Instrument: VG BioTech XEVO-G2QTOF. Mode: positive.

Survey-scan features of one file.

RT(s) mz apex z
5 281.051 1.2e2 -
6 145.945 1.3e2 -
7 113.964 3.5e2 -
8 130.010 1.9e2 -
8 182.980 2.9e2 -
9 147.930 1.9e2 -
9 182.962 1.5e2 -
10 159.971 2.6e2 -
10 97.969 2.3e2 -
10 139.964 1.8e2 -
10 107.950 1.7e2 -
10 102.014 1.4e2 -
12 156.966 2.3e2 -
12 142.957 1.9e2 -
13 184.982 1.8e2 -
13 117.934 3.0e2 -
13 163.938 2.4e2 -
13 143.954 1.4e2 -
14 139.962 1.9e2 -
14 145.926 2.1e2 -
14 171.991 1.2e2 -
14 158.000 3.5e2 -
15 145.930 2.8e2 -
15 182.961 1.3e2 -
16 182.984 3.4e2 -
16 184.988 1.9e2 -
16 142.962 1.8e2 -
17 113.967 2.1e2 -
17 130.007 2.3e2 -
18 158.004 3.7e2 -
19 118.942 2.4e2 -
19 159.969 2.3e2 -
19 97.968 2.1e2 -
19 153.126 1.6e2 -
19 139.961 2.3e2 -
19 96.959 1.5e2 -
19 156.961 1.2e2 -
19 145.956 1.2e2 -
21 182.982 3.2e2 -
21 145.930 2.5e2 -
